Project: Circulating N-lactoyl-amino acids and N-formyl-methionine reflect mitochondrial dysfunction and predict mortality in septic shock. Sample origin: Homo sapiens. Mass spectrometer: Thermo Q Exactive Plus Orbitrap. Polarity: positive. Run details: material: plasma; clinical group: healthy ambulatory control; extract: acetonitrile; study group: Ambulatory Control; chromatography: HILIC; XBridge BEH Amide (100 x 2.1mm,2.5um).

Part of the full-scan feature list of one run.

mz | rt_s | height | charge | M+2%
85.397 | 90 | 2.4e5 | - | -
774.542 | 90 | 2.4e5 | - | -
363.216 | 90 | 2.3e5 | - | -
824.612 | 90 | 2.0e5 | - | -
88.064 | 90 | 2.0e5 | - | -
842.636 | 90 | 1.8e5 | - | -
92.955 | 90 | 1.8e5 | - | -
166.143 | 90 | 1.7e5 | - | -
131.106 | 90 | 1.6e5 | - | -
117.091 | 90 | 1.5e5 | - | -
778.573 | 90 | 1.4e5 | - | -
798.596 | 91 | 7.4e5 | 1 | -
750.543 | 91 | 5.7e5 | 1 | -
748.525 | 91 | 4.3e5 | 1 | -
752.556 | 91 | 3.4e5 | 1 | -
135.117 | 91 | 2.8e5 | - | -
137.071 | 91 | 2.5e5 | - | -
153.127 | 91 | 2.5e5 | - | -
716.558 | 91 | 2.2e5 | - | -
195.639 | 91 | 1.7e5 | - | -
90.400 | 91 | 1.5e5 | - | -
800.612 | 93 | 5.0e5 | - | -
766.537 | 93 | 4.7e5 | 1 | -
184.067 | 93 | 4.1e5 | - | -
84.506 | 93 | 4.0e5 | - | -
752.522 | 93 | 3.4e5 | 1 | -
764.521 | 93 | 3.4e5 | - | -
796.523 | 93 | 1.5e5 | - | -
82.506 | 93 | 1.3e5 | - | -
196.143 | 93 | 7.9e4 | - | -
84.059 | 94 | 7.0e5 | - | -
728.521 | 94 | 4.1e5 | 1 | -
189.639 | 94 | 4.0e5 | - | -
724.525 | 94 | 3.6e5 | 1 | -
111.117 | 94 | 2.8e5 | - | -
90.091 | 94 | 1.8e5 | - | -
189.890 | 94 | 1.5e5 | - | -
71.072 | 94 | 8.5e4 | - | -
704.522 | 95 | 8.1e5 | 1 | -
175.086 | 95 | 7.1e5 | - | -
84.060 | 95 | 6.5e5 | - | -
81.393 | 95 | 5.2e5 | - | -
86.096 | 95 | 4.1e5 | - | -
135.101 | 95 | 3.9e5 | - | -
718.573 | 95 | 3.9e5 | 1 | -
740.522 | 95 | 3.8e5 | 1 | -
742.537 | 95 | 3.8e5 | 1 | -
431.315 | 95 | 3.6e5 | - | -
84.730 | 95 | 3.4e5 | - | -
815.628 | 95 | 3.4e5 | - | -
81.169 | 95 | 2.8e5 | - | -
211.144 | 95 | 2.8e5 | - | -
87.621 | 95 | 2.2e5 | - | -
81.504 | 95 | 2.2e5 | - | -
156.102 | 95 | 2.1e5 | - | -
85.841 | 95 | 2.0e5 | - | -
728.556 | 95 | 1.8e5 | - | -
726.541 | 95 | 1.7e5 | 1 | -
185.076 | 95 | 1.7e5 | - | -
140.010 | 95 | 1.7e5 | - | -
87.733 | 95 | 1.2e5 | - | -
82.730 | 95 | 8.9e4 | - | -
130.065 | 96 | 8.0e5 | - | -
816.620 | 96 | 6.1e5 | 1 | -
720.552 | 96 | 4.6e5 | - | -
678.505 | 96 | 4.6e5 | - | -
774.561 | 96 | 4.4e5 | 1 | -
716.522 | 96 | 3.3e5 | 1 | -
718.537 | 96 | 3.1e5 | - | -
329.232 | 96 | 2.9e5 | - | -
197.128 | 96 | 2.9e5 | - | -
87.622 | 96 | 2.6e5 | - | -
143.106 | 96 | 1.8e5 | - | -
203.081 | 96 | 1.8e5 | - | -
801.618 | 96 | 1.4e5 | - | -
157.076 | 96 | 1.2e5 | - | -
610.430 | 96 | 1.2e5 | - | -
166.026 | 96 | 9.7e4 | - | -
727.573 | 97 | 7.1e5 | - | -
647.511 | 97 | 5.3e5 | - | -
627.533 | 97 | 4.6e5 | - | -
809.648 | 97 | 4.5e5 | - | -
717.588 | 97 | 4.0e5 | - | -
422.325 | 97 | 3.7e5 | - | -
78.285 | 97 | 2.8e5 | - | -
454.388 | 97 | 2.6e5 | - | -
75.059 | 97 | 2.6e5 | - | -
386.326 | 97 | 2.5e5 | - | -
715.574 | 97 | 2.4e5 | - | -
661.527 | 97 | 2.2e5 | - | -
221.092 | 97 | 2.0e5 | - | -
887.562 | 97 | 1.8e5 | - | -
720.588 | 97 | 1.6e5 | 1 | -
603.534 | 97 | 1.6e5 | - | -
81.064 | 97 | 1.5e5 | - | -
717.558 | 97 | 1.2e5 | - | -
755.605 | 97 | 1.1e5 | - | -
75.170 | 97 | 8.0e4 | - | -
90.183 | 97 | 7.8e4 | - | -
757.620 | 98 | 8.2e5 | - | -
